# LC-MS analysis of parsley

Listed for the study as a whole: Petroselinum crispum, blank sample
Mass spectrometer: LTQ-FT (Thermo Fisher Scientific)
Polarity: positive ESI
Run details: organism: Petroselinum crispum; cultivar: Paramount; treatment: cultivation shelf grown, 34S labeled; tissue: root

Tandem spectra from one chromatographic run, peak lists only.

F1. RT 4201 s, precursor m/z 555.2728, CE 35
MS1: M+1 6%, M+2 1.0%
405.258	27
406.291	51
407.305	100
408.272	23
423.108	3
424.112	7
425.156	16
426.156	2
478.423	3
479.294	8
480.390	2
536.256	3

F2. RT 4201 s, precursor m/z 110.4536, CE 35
89.352	100
98.310	29

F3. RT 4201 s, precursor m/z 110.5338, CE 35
82.074	3
89.298	100
90.000	10
98.277	29

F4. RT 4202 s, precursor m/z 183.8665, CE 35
84.069	16
141.978	16
147.008	27
162.879	33
165.014	100
165.939	66
174.471	57

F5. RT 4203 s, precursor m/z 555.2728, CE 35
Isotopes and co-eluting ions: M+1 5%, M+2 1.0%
405.279	27
406.339	55
407.315	100
408.314	27
423.082	3
424.138	8
425.151	16
426.127	4
478.439	3
479.286	10
480.395	3
536.274	2
537.352	2

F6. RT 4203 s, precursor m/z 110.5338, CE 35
89.386	100
98.260	20

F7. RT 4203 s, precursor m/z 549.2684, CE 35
437.274	73
531.604	100

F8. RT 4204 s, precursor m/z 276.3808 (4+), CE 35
193.028	100

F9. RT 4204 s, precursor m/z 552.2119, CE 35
405.253	100
423.266	9
477.247	8

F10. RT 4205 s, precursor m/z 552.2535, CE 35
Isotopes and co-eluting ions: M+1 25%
405.283	100
406.257	9
423.110	14
477.240	7

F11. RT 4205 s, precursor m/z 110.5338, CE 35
89.332	100
89.993	17
98.317	23

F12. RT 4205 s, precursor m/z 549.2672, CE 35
339.219	72
358.749	66
368.552	100

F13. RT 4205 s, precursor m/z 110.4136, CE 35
89.366	100
98.203	29

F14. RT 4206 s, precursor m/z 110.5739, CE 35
89.460	100
98.451	27

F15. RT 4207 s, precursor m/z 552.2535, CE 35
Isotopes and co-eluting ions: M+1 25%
405.283	100
406.321	4
423.093	13
477.246	7

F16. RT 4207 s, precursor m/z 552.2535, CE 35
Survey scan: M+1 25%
181.019	3
405.273	42
406.281	100
407.293	96
423.270	5
424.241	12
425.254	9
478.287	8
479.338	10
536.366	2

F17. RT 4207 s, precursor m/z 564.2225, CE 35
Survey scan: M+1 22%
247.124	3
272.245	21
293.077	7
356.257	3
369.204	3
384.265	100
417.307	2
443.271	3
461.319	15
471.270	4
489.201	73
507.390	2
520.358	5
536.359	3
546.257	21

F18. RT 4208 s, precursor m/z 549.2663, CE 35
321.247	71
463.406	100
471.186	64
522.244	74
530.455	81

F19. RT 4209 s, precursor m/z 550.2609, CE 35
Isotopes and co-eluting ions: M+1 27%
403.292	100
421.188	12
475.378	9

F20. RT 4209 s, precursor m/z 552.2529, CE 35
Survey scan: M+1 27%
181.042	3
405.265	38
406.276	93
407.289	100
423.226	6
424.203	11
425.235	13
478.326	6
479.359	10

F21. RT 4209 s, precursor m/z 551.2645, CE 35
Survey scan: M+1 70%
403.202	100

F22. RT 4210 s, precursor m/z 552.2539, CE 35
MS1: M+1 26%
405.246	100
423.068	11
477.234	8

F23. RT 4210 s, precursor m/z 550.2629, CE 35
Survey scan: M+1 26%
403.267	100
421.115	11
475.326	8

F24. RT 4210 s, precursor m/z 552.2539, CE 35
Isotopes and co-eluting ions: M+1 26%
180.988	2
405.303	33
406.284	68
407.264	100
423.051	3
424.147	9
425.255	11
478.410	4
479.286	8
536.332	3

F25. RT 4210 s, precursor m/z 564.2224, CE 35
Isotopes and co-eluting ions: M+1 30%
247.077	5
266.187	2
272.205	22
274.239	2
293.190	7
351.287	4
356.359	2
369.215	4
384.257	100
385.224	2
417.227	3
435.256	3
443.306	3
461.265	17
471.287	5
489.185	100
507.405	3
518.357	2
520.288	7
528.376	2
536.402	4
546.246	27

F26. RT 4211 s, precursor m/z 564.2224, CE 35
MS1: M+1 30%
247.101	4
266.275	3
272.243	19
273.259	3
274.245	3
293.153	6
351.219	2
369.394	4
384.276	81
385.310	15
417.242	3
435.325	2
443.308	3
461.267	15
462.340	4
471.300	5
489.229	100
490.220	15
520.329	5
536.286	4
546.300	24
547.330	5

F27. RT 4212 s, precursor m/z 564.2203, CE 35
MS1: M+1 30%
247.109	3
272.257	19
293.135	4
356.270	2
384.245	100
461.220	9
471.362	2
488.581	3
489.221	40
507.319	4
520.417	3
546.376	12

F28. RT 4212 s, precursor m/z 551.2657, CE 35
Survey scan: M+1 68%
377.644	100
403.387	86
534.390	73

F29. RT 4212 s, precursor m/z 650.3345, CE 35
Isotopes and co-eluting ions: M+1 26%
191.166	3
225.077	10
251.202	2
274.175	4
317.178	6
329.214	11
333.368	2
341.215	14
375.235	68
401.242	9
418.297	19
446.195	4
504.438	6
521.208	100
575.374	10
632.496	3

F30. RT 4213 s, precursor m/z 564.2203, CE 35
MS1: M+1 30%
229.143	3
247.138	5
266.292	3
272.228	19
273.240	4
293.114	7
351.312	3
356.310	3
369.316	4
384.286	84
385.269	21
417.285	4
443.278	4
461.248	15
462.342	4
471.254	4
489.182	100
490.210	18
520.388	6
536.292	4
546.258	26
547.265	5
